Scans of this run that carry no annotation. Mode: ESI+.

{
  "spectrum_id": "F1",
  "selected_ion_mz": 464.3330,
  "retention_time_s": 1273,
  "peak_list": [[105.065,34],[124.082,19],[133.090,31],[321.268,33],[328.240,25],[339.270,25],[353.215,27],[360.376,19],[385.308,22],[391.257,21],[393.228,21],[408.348,36],[409.299,22],[417.082,26],[427.389,20],[428.308,24],[429.203,24],[430.315,33],[431.322,20],[447.300,31],[448.263,21],[462.347,100]]
}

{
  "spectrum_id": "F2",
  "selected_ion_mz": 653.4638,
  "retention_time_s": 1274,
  "peak_list": [[109.101,23],[128.108,22],[295.187,26],[330.159,32],[335.236,26],[341.220,30],[349.281,23],[367.220,23],[382.219,29],[407.235,22],[437.251,23],[443.334,40],[481.387,97],[482.371,24],[517.390,31],[523.273,22],[537.498,100],[538.500,37],[617.302,24],[635.428,32],[651.364,46],[653.458,86]]
}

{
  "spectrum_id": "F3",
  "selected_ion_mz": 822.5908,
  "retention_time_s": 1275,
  "peak_list": [[237.090,18],[317.273,17],[339.158,17],[348.161,25],[349.269,22],[353.279,20],[360.138,23],[361.175,19],[385.172,18],[386.217,23],[414.249,19],[416.246,18],[423.276,22],[437.272,25],[440.238,22],[464.074,19],[498.324,18],[507.319,20],[561.291,20],[584.267,21],[806.575,22],[822.598,100]]
}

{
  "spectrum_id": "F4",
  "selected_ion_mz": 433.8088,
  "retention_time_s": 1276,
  "peak_list": [[95.052,39],[105.071,91],[107.057,38],[267.162,38],[270.150,38],[291.312,41],[294.088,39],[298.147,39],[313.156,48],[318.181,38],[328.135,41],[340.251,39],[349.289,42],[363.183,77],[371.270,41],[398.245,45],[399.251,51],[400.230,45],[414.324,78],[415.259,100],[417.290,40],[419.250,88]]
}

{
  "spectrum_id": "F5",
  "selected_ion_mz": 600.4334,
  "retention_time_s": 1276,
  "peak_list": [[101.062,73],[271.207,29],[272.141,20],[309.216,25],[337.263,38],[341.210,17],[345.261,27],[346.150,15],[347.182,17],[351.220,20],[353.259,16],[354.134,17],[383.341,17],[399.298,17],[401.356,18],[437.191,18],[447.231,22],[463.301,19],[568.308,100],[582.367,20],[583.404,51],[600.437,91]]
}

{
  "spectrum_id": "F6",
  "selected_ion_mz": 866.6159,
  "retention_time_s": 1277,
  "peak_list": [[289.175,52],[302.313,65],[307.172,49],[318.088,56],[344.310,49],[352.208,66],[406.298,66],[407.240,52],[430.142,51],[479.174,56],[507.246,57],[512.495,57],[518.260,53],[542.250,64],[551.281,82],[554.172,53],[554.364,60],[555.306,100],[632.316,61],[637.641,51],[660.415,60],[852.485,55]]
}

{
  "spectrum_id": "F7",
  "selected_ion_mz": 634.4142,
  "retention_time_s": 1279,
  "peak_list": [[264.078,2],[271.202,4],[299.259,4],[301.237,2],[315.200,3],[316.084,2],[317.207,8],[319.219,5],[321.254,3],[329.191,2],[337.246,3],[339.222,5],[340.257,2],[361.182,3],[367.310,2],[419.324,2],[437.218,2],[440.275,2],[503.294,2],[523.481,3],[632.367,3],[634.416,100]]
}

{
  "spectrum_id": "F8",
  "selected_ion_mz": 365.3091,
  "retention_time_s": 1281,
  "peak_list": [[95.065,8],[97.061,9],[105.068,31],[107.079,15],[109.091,15],[111.017,9],[116.054,8],[125.135,8],[133.150,10],[144.081,20],[277.213,9],[281.055,12],[301.189,9],[303.234,26],[305.272,9],[310.204,10],[321.265,10],[329.273,25],[330.316,11],[338.180,100],[347.290,18],[350.220,11]]
}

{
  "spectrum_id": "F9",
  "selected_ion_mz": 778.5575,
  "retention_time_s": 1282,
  "peak_list": [[105.069,4],[109.092,4],[274.167,5],[277.108,4],[349.222,5],[355.240,6],[365.284,5],[390.216,4],[405.306,11],[415.309,4],[445.251,5],[461.244,7],[462.266,7],[463.310,10],[464.306,5],[513.689,4],[725.460,5],[745.436,5],[761.541,11],[762.549,17],[763.547,7],[778.558,100]]
}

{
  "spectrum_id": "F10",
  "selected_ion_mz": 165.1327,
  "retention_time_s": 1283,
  "peak_list": [[93.031,3],[95.044,50],[96.058,3],[97.049,4],[103.052,10],[105.067,100],[106.073,14],[109.074,6],[120.053,2],[121.076,4],[122.098,2],[123.092,4],[134.068,3],[137.095,3]]
}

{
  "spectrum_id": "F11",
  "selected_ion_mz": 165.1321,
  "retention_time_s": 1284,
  "peak_list": [[83.099,7],[91.048,6],[92.896,3],[95.049,100],[96.053,12],[103.053,17],[104.992,2],[105.070,88],[106.065,15],[107.087,23],[109.073,7]]
}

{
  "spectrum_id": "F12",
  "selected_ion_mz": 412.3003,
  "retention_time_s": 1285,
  "peak_list": [[93.067,2],[95.047,100],[96.047,7],[105.072,6],[107.086,18],[109.067,26],[119.089,3],[121.104,5],[123.084,2],[147.116,3],[165.130,25],[357.297,2]]
}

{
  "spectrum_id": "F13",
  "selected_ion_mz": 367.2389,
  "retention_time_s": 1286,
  "peak_list": [[95.048,100],[96.043,3],[104.055,3],[105.065,7],[107.086,6],[109.067,15],[110.069,6],[117.066,3],[119.085,5],[123.083,7],[125.095,4],[146.059,3],[147.109,3],[148.126,3],[165.140,6],[277.104,4],[331.248,4],[335.206,3],[338.182,16],[347.196,4],[349.239,3],[365.214,6]]
}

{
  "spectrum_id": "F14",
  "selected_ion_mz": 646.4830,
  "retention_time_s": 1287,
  "peak_list": [[100.074,4],[285.175,3],[314.203,3],[327.182,3],[329.185,3],[353.236,7],[373.230,3],[389.212,3],[409.306,6],[459.267,5],[490.331,3],[497.379,3],[499.290,4],[503.309,5],[519.201,3],[541.400,4],[627.353,5],[629.451,54],[630.245,4],[630.458,19],[631.450,8],[646.481,100]]
}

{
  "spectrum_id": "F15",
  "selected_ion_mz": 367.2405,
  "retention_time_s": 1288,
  "peak_list": [[91.047,8],[95.049,100],[96.056,9],[105.077,8],[109.063,16],[119.088,8],[125.112,8],[145.104,8],[272.321,6],[292.208,6],[303.227,12],[306.136,7],[307.076,8],[312.260,6],[313.261,6],[319.111,7],[327.194,6],[331.205,9],[339.157,9],[349.281,10],[365.148,7],[365.254,10]]
}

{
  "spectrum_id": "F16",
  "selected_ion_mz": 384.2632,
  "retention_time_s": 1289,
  "peak_list": [[95.047,100],[96.050,6],[105.071,7],[107.090,10],[109.066,31],[121.107,3],[123.114,4],[165.131,24],[312.195,2],[347.292,3],[382.405,5]]
}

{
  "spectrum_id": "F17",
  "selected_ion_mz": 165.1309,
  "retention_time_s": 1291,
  "peak_list": [[94.041,5],[95.049,57],[96.052,10],[103.054,50],[105.074,100],[106.070,14],[106.870,4],[107.077,3],[109.060,15],[110.093,4],[119.068,4]]
}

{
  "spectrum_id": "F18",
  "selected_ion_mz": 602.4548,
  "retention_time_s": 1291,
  "peak_list": [[133.093,6],[309.195,9],[327.262,14],[328.274,7],[345.281,29],[346.281,10],[347.296,5],[353.214,9],[363.285,24],[364.295,16],[403.273,13],[414.304,8],[459.284,14],[550.302,5],[564.395,8],[565.415,5],[568.311,8],[569.311,14],[585.422,100],[586.424,30],[587.422,5],[602.458,90]]
}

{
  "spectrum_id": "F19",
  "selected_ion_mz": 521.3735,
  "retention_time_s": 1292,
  "peak_list": [[273.184,14],[274.180,7],[295.214,5],[309.187,7],[321.254,5],[322.244,6],[340.294,5],[365.264,5],[371.282,5],[385.226,5],[442.354,11],[469.311,7],[484.381,100],[485.397,35],[486.401,7],[487.364,5],[489.273,5],[502.116,8],[502.389,10],[503.381,15],[504.403,5],[519.359,14]]
}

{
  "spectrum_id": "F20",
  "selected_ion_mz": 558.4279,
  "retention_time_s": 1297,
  "peak_list": [[107.087,5],[133.082,6],[147.061,5],[265.159,8],[295.224,5],[309.212,5],[327.202,8],[328.201,4],[371.228,6],[406.289,4],[415.260,34],[421.339,22],[422.345,6],[435.324,7],[453.342,6],[497.362,11],[498.371,5],[541.395,100],[542.406,39],[543.385,7],[556.338,5],[558.424,42]]
}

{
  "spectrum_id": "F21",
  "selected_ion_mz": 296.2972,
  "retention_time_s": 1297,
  "peak_list": [[91.049,5],[93.067,4],[95.085,3],[96.037,2],[96.091,3],[105.069,22],[106.074,5],[107.085,3],[109.069,4],[113.055,2],[121.102,3],[123.114,10],[250.224,5],[259.202,8],[261.194,2],[277.217,100],[278.222,26],[279.238,4],[281.020,2],[285.767,4],[294.178,2],[296.298,36]]
}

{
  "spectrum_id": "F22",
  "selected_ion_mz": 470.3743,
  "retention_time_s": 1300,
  "peak_list": [[129.075,17],[133.094,22],[270.143,38],[271.190,18],[283.162,21],[309.186,29],[321.243,18],[322.263,20],[327.209,28],[342.157,29],[353.293,17],[359.320,28],[396.285,18],[415.314,42],[423.280,21],[435.304,24],[436.275,18],[437.311,18],[452.355,44],[453.352,100],[454.322,29],[468.350,72]]
}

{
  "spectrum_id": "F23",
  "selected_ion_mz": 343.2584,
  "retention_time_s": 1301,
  "peak_list": [[95.089,3],[96.097,3],[104.952,3],[109.082,4],[117.073,3],[129.064,4],[139.128,3],[146.080,3],[263.224,3],[267.208,5],[268.190,3],[278.230,9],[282.213,6],[283.206,100],[284.201,21],[286.118,3],[295.196,3],[299.200,3],[323.244,3],[326.298,3],[341.219,6],[343.259,16]]
}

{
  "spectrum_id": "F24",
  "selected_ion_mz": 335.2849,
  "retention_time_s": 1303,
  "peak_list": [[91.048,39],[96.048,51],[104.046,50],[105.062,48],[118.069,57],[133.079,64],[272.214,44],[276.204,51],[283.254,48],[288.160,39],[289.137,40],[290.895,35],[291.241,44],[297.188,37],[298.239,50],[301.214,80],[305.776,58],[308.191,49],[317.200,100],[319.277,87],[333.068,37],[333.192,75]]
}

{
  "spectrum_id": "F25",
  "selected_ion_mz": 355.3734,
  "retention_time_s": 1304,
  "peak_list": [[105.071,13],[117.057,5],[127.040,5],[144.076,4],[257.980,5],[267.199,5],[273.102,5],[284.221,4],[295.218,6],[297.176,4],[298.239,5],[310.271,4],[313.196,5],[314.173,5],[324.328,100],[325.333,26],[337.265,11],[338.213,5],[338.330,11],[339.339,10],[353.233,12],[355.369,89]]
}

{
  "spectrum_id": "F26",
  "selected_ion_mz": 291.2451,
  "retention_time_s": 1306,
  "peak_list": [[95.095,16],[96.056,18],[97.055,12],[99.055,14],[100.069,18],[103.053,12],[105.066,33],[115.054,20],[115.969,13],[116.067,11],[117.072,15],[135.081,17],[137.120,23],[156.051,13],[229.161,16],[261.094,14],[273.193,100],[274.176,44],[275.195,17],[277.172,12],[277.243,11],[291.242,51]]
}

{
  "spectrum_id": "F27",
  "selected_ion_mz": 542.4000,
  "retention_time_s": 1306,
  "peak_list": [[111.062,37],[119.078,37],[281.081,41],[293.206,44],[301.201,41],[307.259,56],[317.030,38],[322.244,68],[325.217,44],[326.081,44],[331.258,52],[333.193,44],[335.188,41],[339.256,55],[346.094,44],[387.321,41],[405.264,56],[482.261,56],[524.323,39],[525.259,50],[526.267,51],[540.324,100]]
}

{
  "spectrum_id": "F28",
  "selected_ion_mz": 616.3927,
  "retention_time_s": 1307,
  "peak_list": [[107.090,33],[309.151,64],[313.230,25],[327.159,43],[353.225,29],[367.191,100],[407.218,28],[414.298,27],[415.227,37],[425.254,47],[426.312,57],[471.249,27],[483.274,46],[507.224,24],[563.342,28],[573.221,25],[575.280,26],[582.313,33],[596.297,29],[599.345,54],[600.413,27],[613.315,28]]
}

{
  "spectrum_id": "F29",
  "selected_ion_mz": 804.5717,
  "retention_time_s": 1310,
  "peak_list": [[310.213,16],[325.255,27],[326.226,17],[327.234,15],[336.232,21],[353.249,27],[371.278,38],[381.203,15],[392.168,18],[405.295,18],[421.297,16],[443.319,41],[479.336,100],[480.338,18],[501.341,33],[517.287,18],[521.240,15],[573.274,15],[606.180,15],[631.293,16],[789.504,19],[804.567,57]]
}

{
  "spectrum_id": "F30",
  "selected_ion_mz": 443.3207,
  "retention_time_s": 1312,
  "peak_list": [[144.085,12],[275.194,12],[283.201,15],[287.134,12],[301.223,17],[314.088,12],[314.223,16],[335.251,24],[340.327,28],[353.244,100],[354.245,16],[360.282,13],[363.238,11],[371.266,47],[372.265,14],[381.086,15],[391.309,11],[399.154,18],[423.248,12],[428.292,15],[440.407,18],[441.425,58]]
}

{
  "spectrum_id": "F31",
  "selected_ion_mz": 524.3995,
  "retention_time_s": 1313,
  "peak_list": [[93.070,4],[105.071,3],[298.227,3],[301.217,7],[307.238,3],[311.198,6],[335.237,18],[336.241,5],[353.249,72],[354.252,17],[371.260,100],[372.259,28],[373.286,3],[389.255,9],[443.319,68],[444.324,19],[449.249,3],[461.328,12],[479.338,27],[480.351,5],[481.360,4],[524.397,6]]
}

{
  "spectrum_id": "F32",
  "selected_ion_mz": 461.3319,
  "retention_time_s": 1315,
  "peak_list": [[105.080,13],[109.103,10],[111.087,9],[130.070,10],[261.148,9],[265.198,8],[295.225,10],[298.189,8],[308.180,8],[314.215,11],[335.239,31],[353.248,100],[354.263,13],[371.261,49],[372.254,10],[381.063,12],[397.117,8],[443.315,11],[444.320,11],[445.249,9],[445.383,8],[459.311,43]]
}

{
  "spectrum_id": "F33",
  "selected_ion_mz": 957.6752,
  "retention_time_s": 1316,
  "peak_list": [[47.055,20],[334.275,18],[335.230,45],[353.256,30],[354.247,20],[355.241,20],[370.247,17],[371.268,28],[375.326,17],[443.331,45],[444.329,25],[479.338,54],[480.332,100],[481.294,48],[482.221,33],[483.341,28],[501.330,24],[502.307,17],[523.301,17],[524.378,26],[596.391,21],[846.370,17]]
}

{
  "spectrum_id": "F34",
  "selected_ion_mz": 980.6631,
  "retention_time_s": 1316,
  "peak_list": [[156.052,6],[315.176,7],[317.239,6],[371.261,9],[443.304,8],[451.238,8],[453.306,6],[459.225,10],[459.341,6],[460.213,8],[479.368,8],[501.328,85],[502.331,100],[503.326,71],[504.306,24],[519.332,14],[520.409,7],[543.380,7],[547.310,17],[629.202,6],[637.287,7],[980.655,20]]
}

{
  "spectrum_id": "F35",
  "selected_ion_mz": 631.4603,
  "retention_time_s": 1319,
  "peak_list": [[311.128,20],[311.298,29],[315.201,100],[316.202,49],[317.215,42],[357.170,19],[359.277,22],[361.167,19],[362.208,20],[367.223,19],[368.257,23],[383.195,24],[415.224,32],[427.275,21],[441.272,21],[443.320,25],[501.354,28],[517.268,23],[555.382,20],[628.478,23],[629.374,29],[629.497,56]]
}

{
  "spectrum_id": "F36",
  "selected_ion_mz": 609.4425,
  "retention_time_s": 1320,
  "peak_list": [[95.079,37],[133.092,38],[267.272,55],[291.204,100],[293.086,31],[293.240,45],[308.193,38],[309.217,43],[328.214,29],[339.289,62],[341.339,33],[353.224,62],[355.255,40],[359.155,34],[371.245,44],[395.263,62],[399.141,29],[399.338,35],[410.306,32],[411.178,31],[502.314,41],[606.323,44]]
}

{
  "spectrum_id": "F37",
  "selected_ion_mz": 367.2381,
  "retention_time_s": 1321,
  "peak_list": [[94.066,2],[95.086,3],[103.068,2],[105.073,5],[106.078,3],[119.079,2],[125.026,3],[264.138,3],[277.208,3],[287.159,2],[289.199,3],[295.134,2],[295.222,3],[322.742,3],[324.328,77],[326.051,2],[327.208,2],[349.229,21],[350.231,11],[351.241,3],[365.248,4],[367.238,100]]
}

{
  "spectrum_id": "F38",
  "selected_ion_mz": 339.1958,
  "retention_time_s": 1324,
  "peak_list": [[81.950,3],[95.088,2],[105.065,3],[110.058,2],[263.218,2],[267.254,2],[270.228,2],[276.215,2],[277.234,2],[279.128,2],[280.192,2],[282.219,2],[287.278,2],[289.129,2],[296.300,5],[303.231,4],[304.212,2],[305.294,2],[308.187,2],[321.226,2],[337.198,4],[339.196,100]]
}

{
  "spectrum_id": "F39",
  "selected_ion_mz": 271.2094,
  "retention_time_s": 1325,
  "peak_list": [[91.051,88],[93.066,34],[99.043,29],[105.069,100],[108.066,34],[110.061,68],[115.048,18],[117.077,40],[119.088,41],[128.046,28],[129.073,35],[132.070,18],[133.104,32],[140.046,38],[141.061,23],[157.087,22],[188.145,26],[210.043,19],[253.217,18],[256.095,20],[269.173,45],[271.208,71]]
}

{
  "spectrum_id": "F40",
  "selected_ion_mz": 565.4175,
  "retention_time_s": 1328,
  "peak_list": [[105.064,20],[144.068,18],[267.270,18],[298.135,28],[299.119,19],[311.301,23],[331.106,19],[338.175,54],[339.220,19],[355.264,73],[357.152,14],[358.162,47],[366.175,100],[367.191,28],[373.282,19],[423.206,16],[427.300,23],[497.375,26],[503.294,32],[546.327,15],[562.376,16],[563.332,49]]
}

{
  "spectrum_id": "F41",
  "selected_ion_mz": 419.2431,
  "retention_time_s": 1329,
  "peak_list": [[91.051,8],[105.070,22],[109.098,9],[129.015,8],[143.085,12],[267.170,9],[277.218,8],[295.212,7],[307.234,9],[323.267,8],[341.249,8],[347.295,7],[351.267,19],[360.217,9],[365.312,8],[366.303,11],[369.286,41],[371.204,7],[385.253,8],[403.247,8],[417.296,17],[419.242,100]]
}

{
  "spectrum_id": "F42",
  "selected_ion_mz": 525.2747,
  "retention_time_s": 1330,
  "peak_list": [[105.071,23],[109.100,22],[123.080,22],[307.169,94],[308.179,39],[321.160,27],[325.142,21],[335.215,18],[339.288,43],[347.184,18],[348.201,19],[355.271,33],[371.249,28],[414.314,27],[415.280,19],[433.255,19],[450.246,20],[488.331,19],[491.305,21],[522.395,77],[523.401,100],[525.273,77]]
}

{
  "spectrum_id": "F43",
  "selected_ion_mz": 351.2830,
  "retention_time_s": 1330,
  "peak_list": [[91.048,23],[103.053,21],[105.070,21],[106.081,19],[107.084,24],[109.092,42],[121.110,21],[127.070,20],[139.966,25],[281.905,20],[283.156,28],[286.015,26],[289.214,35],[290.141,24],[291.210,19],[299.217,28],[300.215,81],[301.097,21],[320.220,20],[329.328,23],[335.277,100],[349.216,36]]
}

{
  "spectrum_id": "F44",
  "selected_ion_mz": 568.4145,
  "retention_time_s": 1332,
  "peak_list": [[337.260,5],[355.267,100],[356.266,27],[357.275,3],[373.276,27],[374.285,7],[375.291,2],[515.374,4],[516.379,3]]
}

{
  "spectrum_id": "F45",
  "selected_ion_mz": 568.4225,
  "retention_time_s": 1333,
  "peak_list": [[105.071,3],[273.180,2],[337.260,5],[355.266,100],[356.270,27],[357.264,6],[373.276,24],[374.279,5],[515.369,3]]
}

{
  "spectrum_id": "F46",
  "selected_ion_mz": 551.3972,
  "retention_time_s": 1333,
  "peak_list": [[105.078,4],[107.095,7],[259.168,3],[299.237,5],[312.219,4],[313.166,4],[333.153,4],[339.210,5],[355.267,100],[356.270,17],[357.263,5],[373.276,11],[374.257,6],[477.329,4],[485.274,6],[504.285,3],[508.200,4],[515.337,5],[516.300,4],[533.432,3],[535.338,4],[549.349,13]]
}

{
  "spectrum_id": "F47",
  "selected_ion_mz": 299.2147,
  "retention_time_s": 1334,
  "peak_list": [[91.060,37],[93.075,19],[105.074,38],[109.098,47],[117.081,18],[121.098,19],[123.090,36],[128.081,23],[129.078,23],[130.066,17],[141.055,17],[155.065,41],[247.208,21],[257.184,17],[263.225,21],[269.065,18],[272.134,29],[281.199,19],[282.188,81],[285.070,19],[297.295,22],[299.215,100]]
}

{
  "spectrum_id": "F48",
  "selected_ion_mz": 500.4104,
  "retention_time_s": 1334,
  "peak_list": [[105.067,23],[171.074,25],[283.270,23],[284.114,34],[302.199,23],[342.171,28],[350.172,26],[356.331,30],[361.207,30],[373.370,32],[405.241,30],[407.300,22],[408.261,26],[437.203,35],[439.285,35],[440.276,21],[480.239,30],[482.402,100],[483.197,23],[483.390,64],[485.264,53],[498.345,22]]
}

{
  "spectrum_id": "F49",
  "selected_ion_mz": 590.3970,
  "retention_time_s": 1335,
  "peak_list": [[109.067,69],[111.051,55],[128.056,50],[281.098,44],[303.256,50],[314.137,47],[331.205,49],[337.305,45],[353.216,78],[355.247,75],[364.282,48],[369.219,56],[379.175,50],[389.252,49],[414.317,44],[415.238,68],[416.285,46],[461.184,44],[504.296,50],[508.290,53],[564.349,50],[588.370,100]]
}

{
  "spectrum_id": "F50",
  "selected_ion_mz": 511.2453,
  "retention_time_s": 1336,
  "peak_list": [[132.082,32],[274.075,23],[284.160,20],[291.231,26],[307.128,21],[317.113,20],[339.293,65],[341.281,21],[352.178,22],[353.259,21],[359.112,20],[378.173,24],[390.160,100],[391.161,48],[409.249,28],[437.316,31],[439.328,31],[451.315,24],[465.283,22],[466.261,24],[493.264,21],[509.293,76]]
}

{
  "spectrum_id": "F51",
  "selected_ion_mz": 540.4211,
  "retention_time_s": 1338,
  "peak_list": [[99.086,29],[123.079,38],[157.119,26],[315.150,27],[326.145,29],[328.132,37],[341.192,32],[349.228,34],[353.243,100],[359.226,26],[371.259,29],[408.328,27],[409.338,35],[489.307,27],[501.311,27],[503.341,32],[522.229,29],[523.377,60],[524.404,47],[537.513,41],[538.288,57],[538.477,34]]
}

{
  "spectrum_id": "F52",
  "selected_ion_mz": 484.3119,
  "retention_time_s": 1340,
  "peak_list": [[266.122,7],[267.099,6],[268.089,5],[281.148,11],[284.127,19],[285.147,5],[308.139,5],[322.183,7],[323.164,14],[340.194,49],[341.202,14],[382.202,46],[383.214,11],[387.280,5],[396.260,24],[397.259,7],[413.294,5],[433.265,5],[438.269,100],[439.271,36],[440.267,6],[482.269,8]]
}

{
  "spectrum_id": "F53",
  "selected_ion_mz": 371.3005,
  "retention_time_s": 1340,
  "peak_list": [[95.094,8],[106.084,7],[107.088,9],[130.094,8],[270.182,8],[277.210,7],[283.256,9],[293.198,8],[301.023,7],[308.224,7],[309.188,14],[311.296,28],[319.250,9],[324.327,71],[325.333,30],[332.230,8],[337.262,10],[342.174,8],[353.255,7],[354.224,7],[355.239,13],[369.395,100]]
}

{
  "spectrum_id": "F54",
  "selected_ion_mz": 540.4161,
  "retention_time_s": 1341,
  "peak_list": [[99.077,22],[117.084,22],[131.090,22],[157.120,22],[273.207,18],[291.204,21],[295.159,21],[308.150,18],[313.230,53],[331.213,23],[339.240,30],[349.264,40],[353.244,31],[355.269,21],[366.133,19],[403.231,22],[405.185,31],[457.318,20],[495.330,20],[520.341,19],[523.383,100],[538.349,33]]
}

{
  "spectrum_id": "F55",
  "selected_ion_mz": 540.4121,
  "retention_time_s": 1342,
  "peak_list": [[133.101,28],[262.183,26],[291.233,39],[313.225,100],[329.203,44],[330.156,33],[338.157,24],[339.229,39],[340.244,35],[353.253,40],[367.269,26],[371.161,25],[374.156,26],[399.272,28],[416.356,25],[462.321,27],[489.297,32],[507.309,33],[523.382,97],[524.398,44],[538.228,31],[538.389,75]]
}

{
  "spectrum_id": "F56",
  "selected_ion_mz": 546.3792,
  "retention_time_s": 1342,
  "peak_list": [[105.071,63],[283.169,48],[293.224,55],[299.215,59],[300.226,48],[327.218,100],[339.248,45],[346.084,57],[354.231,42],[361.988,43],[371.261,71],[411.270,51],[412.238,53],[449.286,42],[482.384,41],[501.254,44],[504.325,54],[509.301,44],[530.313,42],[543.451,64],[544.255,69],[544.399,53]]
}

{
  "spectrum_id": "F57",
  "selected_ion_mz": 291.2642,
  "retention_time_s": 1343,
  "peak_list": [[91.054,67],[105.987,18],[106.068,16],[107.074,67],[109.111,89],[115.948,47],[122.099,33],[130.107,65],[133.984,61],[144.070,32],[169.083,72],[235.168,67],[237.227,46],[256.104,47],[271.104,21],[273.834,28],[275.213,67],[276.087,91],[284.089,70],[289.208,100]]
}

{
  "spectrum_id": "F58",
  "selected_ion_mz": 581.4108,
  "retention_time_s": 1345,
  "peak_list": [[264.163,51],[305.170,51],[309.212,49],[319.117,45],[323.184,55],[327.210,55],[331.167,53],[333.261,51],[339.290,53],[343.244,48],[355.260,100],[373.156,51],[373.276,62],[412.316,54],[438.280,55],[485.370,59],[497.336,45],[503.335,54],[520.344,51],[563.308,51],[566.365,62],[567.434,46]]
}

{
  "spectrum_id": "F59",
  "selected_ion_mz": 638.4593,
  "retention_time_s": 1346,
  "peak_list": [[109.105,25],[116.078,28],[298.256,26],[315.180,31],[323.219,37],[325.218,25],[335.215,42],[337.243,30],[339.203,69],[356.194,33],[360.216,30],[361.159,30],[417.208,32],[425.352,47],[426.172,29],[523.487,100],[524.522,35],[589.385,26],[592.408,30],[621.358,27],[635.316,34],[636.333,44]]
}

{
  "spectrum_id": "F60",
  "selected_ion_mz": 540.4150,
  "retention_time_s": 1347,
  "peak_list": [[99.084,18],[115.079,18],[117.088,19],[133.102,16],[285.221,17],[291.216,22],[303.234,37],[309.233,34],[311.160,18],[339.241,25],[353.254,27],[354.255,17],[367.270,15],[371.271,86],[389.265,74],[487.404,19],[502.351,56],[503.372,18],[523.392,100],[524.405,39],[525.420,17],[538.368,32]]
}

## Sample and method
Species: Micromonospora craterilacus
Mass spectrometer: micrOTOF-Q II
Preparation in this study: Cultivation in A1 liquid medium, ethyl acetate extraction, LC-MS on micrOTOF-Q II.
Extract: ethyl acetate
Material: culture extract
Medium: A1 liquid medium
Study: Dataset Creation from GNPS Molcular Networking - LOTE03
Keywords: Marine, Bacteria
